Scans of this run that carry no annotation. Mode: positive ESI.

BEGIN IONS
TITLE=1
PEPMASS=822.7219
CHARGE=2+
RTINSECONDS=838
86.096 75
120.966 54
125.000 57
184.073 999
185.077 91
252.269 95
264.268 619
265.271 105
266.276 72
268.282 104
270.288 268
549.487 55
636.634 75
681.571 59
END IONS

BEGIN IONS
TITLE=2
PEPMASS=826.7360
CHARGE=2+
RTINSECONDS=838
71.085 39
81.070 48
86.096 142
95.085 55
97.102 38
184.073 999
185.076 81
260.295 55
264.268 234
270.289 125
272.296 164
274.301 228
643.603 43
685.608 44
END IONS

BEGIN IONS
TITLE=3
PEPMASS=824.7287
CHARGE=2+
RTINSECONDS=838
71.085 125
85.101 103
86.096 167
95.086 157
146.981 126
184.073 999
264.268 238
270.289 169
272.295 322
397.367 101
537.484 118
551.502 175
641.602 261
683.591 126
END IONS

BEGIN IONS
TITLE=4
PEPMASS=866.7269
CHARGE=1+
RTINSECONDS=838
86.096 105
146.982 153
184.074 275
401.325 58
427.067 57
451.481 58
589.005 67
683.575 98
826.700 67
866.730 999
END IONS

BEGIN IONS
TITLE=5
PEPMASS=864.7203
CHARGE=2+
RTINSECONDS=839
73.635 49
78.173 49
86.096 118
146.981 245
150.697 63
172.925 49
174.506 57
184.072 108
211.516 56
449.461 56
496.362 77
531.038 56
692.467 65
864.718 999
END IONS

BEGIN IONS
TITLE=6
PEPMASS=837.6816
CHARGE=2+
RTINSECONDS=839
69.070 191
71.085 195
81.070 283
83.085 202
86.096 362
95.085 369
109.101 236
146.981 698
184.073 999
264.268 538
265.272 251
564.510 216
654.613 859
778.607 487
END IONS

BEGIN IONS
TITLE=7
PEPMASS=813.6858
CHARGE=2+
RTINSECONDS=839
86.096 90
184.073 999
207.998 47
264.268 57
265.271 39
END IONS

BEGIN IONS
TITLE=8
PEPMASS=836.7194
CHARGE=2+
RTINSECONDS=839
71.085 282
81.070 384
83.085 256
85.101 202
95.085 511
97.101 222
109.101 275
184.073 419
252.269 202
264.268 999
537.488 373
563.503 404
565.518 357
577.517 297
END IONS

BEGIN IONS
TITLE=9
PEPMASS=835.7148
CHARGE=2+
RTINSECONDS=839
86.096 122
91.998 66
125.000 46
146.982 36
184.073 999
252.267 109
253.271 90
264.268 645
265.271 472
282.279 58
283.283 47
631.619 92
652.605 119
776.580 48
END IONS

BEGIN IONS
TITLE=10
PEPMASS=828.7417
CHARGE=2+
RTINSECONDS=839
86.096 78
125.000 31
184.073 999
185.077 131
252.268 168
264.268 944
272.294 59
274.301 59
276.309 37
282.279 77
630.615 93
END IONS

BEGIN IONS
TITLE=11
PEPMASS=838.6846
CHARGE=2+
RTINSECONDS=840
81.070 136
86.096 206
95.085 149
109.101 100
146.982 348
184.073 632
252.268 164
264.268 999
265.271 124
266.275 101
565.510 118
634.629 169
655.618 418
779.612 261
END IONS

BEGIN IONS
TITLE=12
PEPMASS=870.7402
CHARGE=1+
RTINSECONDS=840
76.920 76
86.096 102
91.999 78
111.940 71
146.982 107
177.092 73
184.073 592
232.754 81
272.971 90
419.737 103
505.163 102
658.807 86
780.541 86
870.740 999
END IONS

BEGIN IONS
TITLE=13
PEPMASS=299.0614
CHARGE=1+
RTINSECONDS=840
57.984 47
62.982 60
73.047 89
91.057 118
155.070 71
227.040 99
268.996 262
283.049 470
285.028 999
299.063 482
END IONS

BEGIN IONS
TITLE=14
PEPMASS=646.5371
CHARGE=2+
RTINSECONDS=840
62.496 80
80.855 77
86.453 87
88.998 76
127.815 94
174.362 84
174.628 79
262.253 129
264.268 246
342.299 106
438.617 98
486.787 93
498.042 99
646.536 999
END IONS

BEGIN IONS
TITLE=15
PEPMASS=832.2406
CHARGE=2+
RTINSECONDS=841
73.047 70
86.096 98
91.057 107
167.056 72
184.073 999
185.077 47
225.043 54
239.095 121
264.268 50
285.010 92
299.061 177
344.975 34
355.069 202
359.027 80
END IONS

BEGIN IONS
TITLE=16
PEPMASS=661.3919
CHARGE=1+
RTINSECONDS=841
91.054 162
171.013 399
172.013 83
197.011 265
213.006 318
214.984 161
229.001 999
247.011 130
323.094 129
337.109 115
339.125 73
355.118 73
357.136 161
661.385 93
END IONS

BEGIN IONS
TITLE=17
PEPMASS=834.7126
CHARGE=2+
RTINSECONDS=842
73.047 117
91.057 273
167.055 124
184.073 476
185.076 76
239.094 151
252.268 188
264.268 999
282.278 74
299.060 134
301.059 106
355.069 121
357.066 102
630.616 131
END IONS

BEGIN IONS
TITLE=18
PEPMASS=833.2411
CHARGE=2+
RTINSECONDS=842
73.047 122
91.057 222
167.055 175
184.073 999
225.043 89
239.095 212
264.268 85
285.009 162
299.061 305
300.060 124
355.069 238
356.070 196
359.028 103
360.029 95
END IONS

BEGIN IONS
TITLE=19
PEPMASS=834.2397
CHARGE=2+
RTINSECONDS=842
73.047 210
91.057 341
149.044 97
167.055 219
184.073 999
239.094 234
252.268 122
264.268 705
285.008 122
299.061 295
300.062 123
355.070 290
356.070 130
357.067 173
END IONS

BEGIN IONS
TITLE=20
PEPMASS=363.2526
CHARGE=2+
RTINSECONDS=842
57.070 910
149.023 999
END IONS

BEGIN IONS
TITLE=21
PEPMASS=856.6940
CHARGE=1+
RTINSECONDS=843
79.986 26
89.036 31
94.901 28
95.086 27
184.073 143
218.803 33
240.733 29
356.053 30
490.345 57
856.693 999
END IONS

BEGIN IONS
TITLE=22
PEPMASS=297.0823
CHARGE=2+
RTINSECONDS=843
91.057 32
266.998 43
281.050 102
283.030 202
299.061 999
END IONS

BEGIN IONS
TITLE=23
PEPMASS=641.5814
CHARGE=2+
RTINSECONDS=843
57.070 82
69.070 145
81.070 171
83.086 149
91.998 87
95.085 121
97.101 127
109.101 141
121.101 125
135.116 120
342.299 999
457.900 60
471.426 60
606.545 276
END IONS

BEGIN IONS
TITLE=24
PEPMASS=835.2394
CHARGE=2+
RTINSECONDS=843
73.047 212
86.096 206
91.058 331
167.055 176
184.073 908
239.095 183
264.268 999
265.272 141
285.009 142
299.061 259
300.062 209
355.068 145
356.069 257
357.070 180
END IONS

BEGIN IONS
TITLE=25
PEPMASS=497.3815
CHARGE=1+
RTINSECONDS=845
155.868 652
158.965 585
166.199 636
497.380 999
END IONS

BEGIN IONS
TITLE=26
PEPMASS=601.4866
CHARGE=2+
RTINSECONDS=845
95.085 149
197.011 232
198.991 121
213.006 265
214.985 414
229.001 999
230.980 109
232.996 119
247.010 132
267.089 123
281.105 147
384.320 92
412.348 126
601.484 404
END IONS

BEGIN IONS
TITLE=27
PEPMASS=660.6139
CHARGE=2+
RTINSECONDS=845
53.947 40
132.454 39
153.003 223
155.019 243
171.014 999
174.515 44
182.336 38
310.520 40
380.143 42
391.305 352
427.098 45
518.666 41
643.581 218
651.644 42
END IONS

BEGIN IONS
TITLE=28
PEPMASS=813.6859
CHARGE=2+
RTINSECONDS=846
86.096 91
91.992 51
120.966 37
125.000 34
146.982 37
184.073 999
207.998 91
535.702 30
END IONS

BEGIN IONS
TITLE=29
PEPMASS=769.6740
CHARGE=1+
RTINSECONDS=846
95.085 99
120.896 88
184.073 458
197.011 207
198.990 110
213.006 406
214.985 296
229.001 999
232.996 163
247.012 185
261.252 89
417.784 95
662.395 117
769.669 119
END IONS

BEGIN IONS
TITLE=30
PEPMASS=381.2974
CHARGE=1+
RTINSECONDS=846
57.042 746
109.101 955
218.999 999
266.756 860
END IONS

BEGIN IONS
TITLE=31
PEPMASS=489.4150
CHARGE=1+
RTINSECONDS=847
58.319 578
60.143 571
61.557 572
91.998 999
109.668 667
110.192 836
115.352 646
120.929 639
128.520 682
150.573 779
END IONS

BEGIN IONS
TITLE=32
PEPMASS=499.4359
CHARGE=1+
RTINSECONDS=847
137.008 51
153.003 184
155.019 208
171.014 999
221.102 51
223.117 69
239.112 147
391.303 86
407.300 38
475.401 81
END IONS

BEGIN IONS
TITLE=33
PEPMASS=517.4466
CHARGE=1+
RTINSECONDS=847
171.013 890
230.077 774
302.833 991
429.121 896
505.166 999
END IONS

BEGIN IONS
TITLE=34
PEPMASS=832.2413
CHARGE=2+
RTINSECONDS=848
73.047 69
86.096 110
91.057 112
167.055 106
184.073 999
185.077 71
221.082 53
225.043 77
239.094 159
285.009 142
299.061 195
344.972 49
355.070 163
359.026 101
END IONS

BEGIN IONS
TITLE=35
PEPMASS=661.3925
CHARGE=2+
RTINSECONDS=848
91.054 171
153.003 142
155.019 213
171.013 808
172.014 181
197.011 285
213.006 292
214.985 183
229.001 999
247.012 199
357.136 140
391.306 195
392.306 162
644.586 222
END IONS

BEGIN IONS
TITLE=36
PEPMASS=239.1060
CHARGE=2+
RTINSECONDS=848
71.085 11
80.948 17
88.075 22
89.060 22
95.085 12
112.099 14
123.116 10
131.118 107
152.037 14
181.085 12
225.042 17
239.106 999
250.204 11
254.999 10
END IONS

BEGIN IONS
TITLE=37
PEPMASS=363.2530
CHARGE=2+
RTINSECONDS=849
57.070 836
99.117 41
149.023 999
END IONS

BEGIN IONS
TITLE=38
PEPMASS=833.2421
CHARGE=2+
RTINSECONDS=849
86.096 82
91.057 81
167.055 69
184.073 999
193.674 67
299.060 126
355.070 130
356.069 90
361.074 75
675.064 82
678.788 71
696.231 62
722.284 67
783.505 61
END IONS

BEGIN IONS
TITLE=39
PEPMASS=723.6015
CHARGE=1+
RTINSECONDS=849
130.948 74
306.178 80
361.020 94
443.139 93
470.985 103
723.600 999
END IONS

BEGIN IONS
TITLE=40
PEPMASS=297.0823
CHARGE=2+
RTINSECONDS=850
266.998 36
281.050 101
283.030 199
299.061 999
END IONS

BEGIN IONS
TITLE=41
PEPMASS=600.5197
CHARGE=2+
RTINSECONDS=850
57.070 344
71.085 297
81.070 217
85.101 325
95.086 375
109.101 191
127.112 126
155.143 313
183.174 125
306.777 115
383.316 536
411.345 999
422.148 149
439.381 167
END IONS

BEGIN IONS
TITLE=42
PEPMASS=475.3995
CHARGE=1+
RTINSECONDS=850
61.984 224
68.966 254
86.953 236
153.003 389
171.013 999
226.236 266
355.852 239
END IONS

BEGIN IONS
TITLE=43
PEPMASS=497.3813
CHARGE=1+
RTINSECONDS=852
88.997 316
143.041 397
228.834 345
273.046 365
497.379 999
END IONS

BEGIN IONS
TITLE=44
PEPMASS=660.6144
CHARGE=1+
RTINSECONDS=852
153.003 189
155.018 233
171.014 999
262.252 58
297.281 44
298.988 59
329.728 49
389.331 50
391.306 277
400.819 52
448.009 52
451.193 47
498.474 47
643.588 306
END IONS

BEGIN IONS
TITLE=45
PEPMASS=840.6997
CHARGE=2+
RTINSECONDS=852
76.217 68
97.549 56
116.624 66
146.202 68
156.325 57
174.432 60
184.073 366
242.471 65
272.294 60
409.354 60
640.371 75
763.852 68
783.461 67
840.697 999
END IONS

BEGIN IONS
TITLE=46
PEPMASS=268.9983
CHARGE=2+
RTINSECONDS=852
62.982 34
104.992 999
186.995 70
END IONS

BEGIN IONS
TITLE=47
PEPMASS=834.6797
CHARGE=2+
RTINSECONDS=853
68.831 60
86.914 63
184.073 713
259.779 70
264.268 275
274.300 169
275.301 77
430.926 77
432.232 68
456.815 69
485.060 84
502.957 76
747.488 145
834.679 999
END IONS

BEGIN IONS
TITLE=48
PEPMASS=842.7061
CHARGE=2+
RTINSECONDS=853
65.277 34
80.500 32
86.096 42
91.991 55
103.306 40
121.000 37
121.102 40
184.073 486
185.079 41
219.669 42
272.001 40
648.595 41
842.708 999
END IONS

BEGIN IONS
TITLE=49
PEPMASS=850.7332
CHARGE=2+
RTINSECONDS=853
67.054 156
71.085 117
81.070 152
83.085 114
86.096 211
88.915 122
95.085 124
97.101 128
109.101 110
146.981 116
184.074 658
551.495 116
579.522 145
850.734 999
END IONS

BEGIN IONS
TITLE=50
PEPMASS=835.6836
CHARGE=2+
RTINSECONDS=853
60.521 70
86.096 101
107.013 77
108.015 85
184.073 721
190.822 93
215.495 76
276.308 102
308.601 99
357.530 92
591.809 87
652.597 125
697.485 86
835.678 999
END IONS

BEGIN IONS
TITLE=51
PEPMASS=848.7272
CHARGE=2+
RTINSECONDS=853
69.070 277
71.085 292
81.070 416
83.085 440
95.085 490
109.101 287
111.080 285
121.101 449
135.116 303
313.274 311
549.488 596
575.503 314
577.519 999
848.724 609
END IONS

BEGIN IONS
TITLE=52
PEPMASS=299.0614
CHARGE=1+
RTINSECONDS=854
69.883 49
73.047 93
80.948 60
91.057 170
217.080 60
227.039 66
267.017 101
268.997 153
281.057 63
283.049 430
285.027 999
299.062 268
END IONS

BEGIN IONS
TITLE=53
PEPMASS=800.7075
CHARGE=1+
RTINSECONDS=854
86.096 51
184.073 548
252.268 88
264.268 999
282.279 79
616.640 33
END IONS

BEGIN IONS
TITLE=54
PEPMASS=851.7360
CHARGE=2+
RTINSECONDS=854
77.028 91
83.085 127
84.172 100
87.211 83
88.978 90
91.271 94
96.921 90
110.311 112
184.073 326
184.336 90
458.758 108
484.594 110
696.877 120
851.732 999
END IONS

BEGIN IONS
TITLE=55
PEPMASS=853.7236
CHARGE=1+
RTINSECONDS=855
64.974 387
83.101 421
95.085 536
109.101 646
121.102 607
123.901 451
146.982 416
184.073 999
197.002 432
200.872 565
233.826 582
317.777 440
384.889 443
621.866 528
END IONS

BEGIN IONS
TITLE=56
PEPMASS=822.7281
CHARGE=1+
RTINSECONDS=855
57.070 41
71.085 40
81.070 36
95.085 68
121.101 44
146.981 59
184.073 155
252.268 100
264.268 999
265.271 78
266.275 47
268.281 75
282.278 91
549.484 36
END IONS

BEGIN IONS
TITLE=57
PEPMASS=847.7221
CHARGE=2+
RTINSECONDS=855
91.998 146
92.563 72
112.791 78
120.374 113
184.073 361
337.006 94
344.663 83
397.320 81
775.003 99
822.530 100
847.725 999
END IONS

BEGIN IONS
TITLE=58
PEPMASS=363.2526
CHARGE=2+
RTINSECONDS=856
57.070 870
149.023 999
END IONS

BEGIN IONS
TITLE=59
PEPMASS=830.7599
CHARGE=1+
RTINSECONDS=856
81.070 77
184.073 999
264.268 491
265.269 113
268.972 72
270.288 145
272.294 383
273.296 82
274.300 430
276.308 316
278.316 72
281.289 74
375.795 80
502.023 99
END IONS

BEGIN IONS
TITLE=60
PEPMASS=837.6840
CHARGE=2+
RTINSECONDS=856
71.085 362
81.070 684
83.085 337
85.101 304
95.085 657
97.101 325
109.101 637
146.981 372
184.073 611
538.488 328
564.506 530
566.520 503
654.613 999
778.597 476
END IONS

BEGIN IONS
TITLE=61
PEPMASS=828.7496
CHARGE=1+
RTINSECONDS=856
86.096 108
123.993 53
184.073 999
185.075 56
264.267 434
265.274 65
270.288 218
272.295 323
274.301 326
278.740 63
282.281 58
750.626 65
END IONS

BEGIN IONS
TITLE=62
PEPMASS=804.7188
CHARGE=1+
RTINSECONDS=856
86.096 78
125.000 46
184.073 999
185.076 110
252.267 81
264.242 52
264.268 789
265.271 47
266.275 87
268.281 81
271.902 36
282.278 73
345.399 40
468.449 37
END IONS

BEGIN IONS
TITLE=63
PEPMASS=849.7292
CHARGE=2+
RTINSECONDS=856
67.054 401
69.070 409
71.085 416
81.070 513
83.085 431
95.085 711
109.101 382
121.101 539
135.117 512
184.073 435
550.486 451
576.510 508
578.524 732
849.727 999
END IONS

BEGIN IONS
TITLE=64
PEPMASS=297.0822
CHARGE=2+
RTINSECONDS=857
91.057 31
266.999 37
281.050 107
283.030 181
299.061 999
END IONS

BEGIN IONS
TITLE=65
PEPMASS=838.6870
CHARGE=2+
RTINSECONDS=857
69.070 145
71.085 224
81.070 226
86.096 383
95.085 222
146.982 498
184.073 952
264.266 209
270.289 139
565.508 206
655.616 999
779.607 506
834.209 141
838.681 180
END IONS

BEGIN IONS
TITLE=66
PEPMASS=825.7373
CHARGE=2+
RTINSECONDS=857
81.070 43
86.096 125
95.085 63
109.101 35
146.981 78
184.073 999
185.077 36
264.268 83
265.271 85
270.288 42
271.291 41
552.503 46
642.618 42
766.605 46
END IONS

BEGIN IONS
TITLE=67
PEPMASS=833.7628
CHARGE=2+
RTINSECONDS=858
86.096 96
125.000 51
184.073 999
185.076 35
264.268 59
END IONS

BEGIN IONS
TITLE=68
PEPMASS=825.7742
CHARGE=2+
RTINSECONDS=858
86.096 80
184.073 999
264.269 36
552.505 39
END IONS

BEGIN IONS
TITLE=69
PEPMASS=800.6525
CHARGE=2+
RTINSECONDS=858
83.086 32
86.096 71
184.073 999
214.748 37
252.269 71
255.990 30
264.268 899
282.277 67
338.433 35
340.357 33
END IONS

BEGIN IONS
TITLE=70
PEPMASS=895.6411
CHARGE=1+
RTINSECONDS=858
86.096 474
99.053 80
118.124 78
146.981 449
184.073 548
223.839 87
654.614 999
778.606 744
837.681 103
END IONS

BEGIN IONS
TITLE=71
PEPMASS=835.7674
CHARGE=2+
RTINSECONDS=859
86.096 111
125.000 39
184.073 999
185.076 50
END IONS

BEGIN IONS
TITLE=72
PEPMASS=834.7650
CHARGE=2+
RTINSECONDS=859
86.096 87
184.073 999
185.077 124
264.267 48
274.302 41
END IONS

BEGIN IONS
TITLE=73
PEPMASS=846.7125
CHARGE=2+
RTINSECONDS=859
86.096 370
118.472 85
125.000 77
146.982 373
184.073 999
246.301 91
250.221 85
258.822 81
264.268 221
302.583 99
483.597 85
663.643 778
787.635 306
846.707 497
END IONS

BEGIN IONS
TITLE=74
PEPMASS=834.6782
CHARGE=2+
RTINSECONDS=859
86.096 101
125.000 34
184.073 999
185.077 127
264.266 30
834.676 140
END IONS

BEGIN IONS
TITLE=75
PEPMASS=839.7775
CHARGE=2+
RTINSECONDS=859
71.073 36
86.096 481
87.100 39
95.085 31
146.981 416
184.073 939
616.625 42
654.611 54
655.621 103
656.621 999
780.614 410
END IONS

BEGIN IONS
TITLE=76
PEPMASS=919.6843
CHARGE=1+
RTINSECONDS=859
86.096 311
93.892 53
114.101 62
141.051 57
146.982 354
184.073 187
293.686 75
401.951 67
654.615 999
687.630 75
695.263 81
778.606 747
805.203 68
837.670 174
END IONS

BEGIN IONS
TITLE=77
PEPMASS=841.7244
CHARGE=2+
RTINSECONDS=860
86.096 349
146.981 254
184.073 999
185.076 34
657.622 45
658.627 739
782.619 293
END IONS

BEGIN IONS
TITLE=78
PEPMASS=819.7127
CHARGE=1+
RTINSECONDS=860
86.096 85
125.000 40
184.073 999
185.077 40
END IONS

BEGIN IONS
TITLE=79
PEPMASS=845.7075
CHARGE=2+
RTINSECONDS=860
71.073 49
76.549 35
86.096 349
146.981 328
162.225 33
184.073 999
436.726 34
496.235 35
630.655 34
661.636 35
662.641 827
786.631 344
845.702 86
END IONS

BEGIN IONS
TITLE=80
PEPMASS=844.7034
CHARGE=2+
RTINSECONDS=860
69.034 46
78.600 40
86.096 404
87.100 43
146.982 350
184.073 999
185.076 94
264.268 197
441.101 51
485.965 46
660.629 130
661.640 640
785.633 272
844.708 215
END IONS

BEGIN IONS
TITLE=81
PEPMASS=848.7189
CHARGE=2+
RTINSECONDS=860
67.054 379
81.070 639
83.085 467
86.096 443
95.085 580
109.101 341
121.101 554
135.117 444
146.982 388
184.073 370
549.488 689
575.498 393
577.519 969
665.652 999
END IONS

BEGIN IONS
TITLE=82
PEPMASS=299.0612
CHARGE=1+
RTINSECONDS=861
53.908 41
73.047 82
91.057 135
211.763 59
227.040 91
268.996 221
281.058 85
283.048 374
285.027 999
299.063 292
END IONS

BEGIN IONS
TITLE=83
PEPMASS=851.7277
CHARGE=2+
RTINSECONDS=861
71.072 40
86.096 495
103.197 42
103.287 39
146.981 506
184.073 240
296.641 40
346.426 38
356.046 41
373.462 39
668.660 999
759.902 49
792.654 385
851.723 85
END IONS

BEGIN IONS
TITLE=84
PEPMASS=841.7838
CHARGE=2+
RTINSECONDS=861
86.096 275
125.000 44
146.981 225
184.073 999
658.628 484
782.618 208
END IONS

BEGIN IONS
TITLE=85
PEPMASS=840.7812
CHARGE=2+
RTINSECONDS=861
71.073 41
86.096 467
87.099 45
146.981 470
184.073 999
185.076 130
617.627 54
655.613 42
656.620 178
657.625 978
681.923 30
780.608 71
781.616 425
782.616 30
END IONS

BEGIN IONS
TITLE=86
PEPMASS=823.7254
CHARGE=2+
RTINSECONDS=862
86.096 78
125.000 33
184.073 999
END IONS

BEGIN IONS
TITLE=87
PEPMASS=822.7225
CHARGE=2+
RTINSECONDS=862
86.096 82
125.000 40
184.073 999
185.077 128
END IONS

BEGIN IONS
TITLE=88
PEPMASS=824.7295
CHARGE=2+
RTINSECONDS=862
86.096 83
125.000 45
184.073 999
185.077 98
END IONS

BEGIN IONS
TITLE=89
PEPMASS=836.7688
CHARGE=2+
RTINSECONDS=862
71.086 116
81.070 152
83.085 97
85.101 96
86.096 85
95.085 208
97.101 87
109.101 107
184.073 999
185.077 120
537.485 111
549.486 106
563.500 195
565.516 166
END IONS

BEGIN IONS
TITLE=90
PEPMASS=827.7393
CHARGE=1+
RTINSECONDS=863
86.096 73
125.000 37
184.073 999
185.076 31
END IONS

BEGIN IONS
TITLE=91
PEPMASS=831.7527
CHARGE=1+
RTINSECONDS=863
86.096 88
125.000 32
184.073 999
185.077 40
END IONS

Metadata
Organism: Homo sapiens
Mass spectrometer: Thermo Q Exactive Orbitrap
Genotype: wild type
Time: 24 hours
Method: reversed phase C18, positive mode
Strain: A549
Material: lung cancer cells
Run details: sample source: A549 cell line
Data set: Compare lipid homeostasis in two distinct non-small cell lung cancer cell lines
